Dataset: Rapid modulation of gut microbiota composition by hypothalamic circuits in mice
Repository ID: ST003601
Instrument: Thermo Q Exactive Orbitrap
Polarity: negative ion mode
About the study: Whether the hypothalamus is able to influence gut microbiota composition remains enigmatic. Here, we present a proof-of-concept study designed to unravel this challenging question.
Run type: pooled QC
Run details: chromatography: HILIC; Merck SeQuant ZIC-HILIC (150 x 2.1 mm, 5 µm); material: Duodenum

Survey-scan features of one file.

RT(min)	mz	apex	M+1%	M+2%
24.54	91.0044	2.1e8	-	-
24.59	91.0016	1.8e6	-	-
25.02	91.0044	2.2e8	-	-
25.02	61.9883	6.8e6	-	-
25.24	160.8431	2.7e6	-	-
25.24	89.0251	2.3e6	-	-
25.29	162.8402	2.6e6	-	-
25.77	91.0044	2.1e8	-	-
25.93	146.9671	1.0e7	-	-
26.04	93.0086	2.0e6	-	-
26.04	91.0017	1.5e6	-	-
26.04	129.9770	1.1e6	-	-
26.25	91.0044	2.0e8	-	-
26.31	146.9671	1.1e7	-	-
26.31	89.0251	1.8e6	-	-
26.31	68.9957	6.7e5	-	-
26.47	91.0074	1.3e6	8	-
26.63	91.0044	1.8e8	0	-
26.68	89.0251	1.6e6	-	-
26.74	91.0012	1.3e6	-	-
26.79	68.9958	6.0e5	-	-
26.90	241.8991	1.8e6	-	-
26.90	235.9538	8.4e5	-	-
26.95	164.8370	1.2e6	-	-
27.01	132.8691	6.6e5	-	-
27.06	68.9957	7.0e5	-	-
27.11	91.0043	1.8e8	0	-
27.16	146.9671	1.1e7	-	-
27.32	93.0087	1.7e6	-	-
27.43	214.8806	8.3e6	-	-
27.43	89.0251	1.5e6	-	-
27.43	68.9957	8.1e5	-	-
27.54	216.8771	2.5e6	-	-
27.59	164.8371	1.8e6	-	-
27.81	161.8768	7.7e5	-	-
27.91	91.0044	1.6e8	-	-
28.02	160.8431	6.3e6	-	-
28.02	91.0015	1.2e6	-	-
28.07	92.0079	3.4e6	-	-
28.18	185.8664	9.7e5	-	-
28.23	91.0044	1.5e8	-	-
28.23	68.9958	8.2e5	-	-
28.29	187.8619	1.5e7	-	-
28.29	189.8589	9.9e6	2	16
28.29	159.8797	1.2e6	-	-
28.29	190.9293	7.1e5	-	-
28.34	160.8431	6.8e6	-	-
28.39	61.9883	9.6e6	-	-
28.39	86.0001	8.3e5	-	-
28.55	91.0018	1.0e6	-	-
28.61	61.9883	9.8e6	-	-
28.66	162.8402	6.7e6	-	-
28.71	132.9930	5.9e5	-	-
28.93	68.9958	9.0e5	-	-
29.09	80.9752	8.1e5	-	-
29.14	89.0251	1.0e6	5	26
29.19	91.0043	1.3e8	0	-
29.19	160.8431	7.5e6	-	-
29.19	162.8402	7.4e6	-	-
29.19	164.8371	2.3e6	-	-
29.19	132.9930	6.5e5	-	-
29.25	91.0074	9.5e5	5	-
29.41	89.0251	8.5e5	-	-
29.46	91.0044	1.1e8	-	-
29.46	121.9453	9.1e5	-	-
29.51	86.0001	1.1e6	-	-
29.57	80.9752	9.7e5	-	-
29.73	160.8431	5.6e6	-	-
29.73	162.8402	5.3e6	-	-
29.78	61.9883	9.1e6	-	-
29.89	132.9930	8.0e5	-	-
30.16	80.9753	9.8e5	-	-
30.27	68.9958	1.1e6	-	-
30.43	86.0001	1.3e6	2	-
30.43	89.0250	6.9e5	-	-
30.53	91.0044	8.7e7	-	-
30.64	128.9343	9.0e5	-	-
30.64	92.9287	7.5e5	-	-
30.69	68.9958	1.1e6	-	-
30.69	121.9453	8.9e5	-	-
30.75	91.0044	8.3e7	0	-
30.75	86.0001	1.3e6	-	-
31.02	86.0001	1.4e6	-	-
31.02	80.9752	1.1e6	-	-
31.02	89.0251	5.9e5	-	-
31.13	126.9372	1.4e6	-	-
31.29	146.9671	8.3e6	-	-
31.29	128.9342	8.4e5	-	-
31.34	91.0044	8.5e7	-	-
31.34	133.0154	7.2e5	-	-
31.34	132.8690	6.5e5	-	-
31.34	124.9852	5.9e5	-	-
31.50	132.9930	7.1e5	-	-
31.77	61.9883	9.0e6	-	-
31.77	146.9671	8.6e6	-	-
31.77	121.9453	8.2e5	-	-
31.77	133.0154	7.1e5	-	-
31.83	68.9958	1.1e6	-	-
31.83	80.9752	9.5e5	-	-
31.88	132.8691	7.4e5	-	-
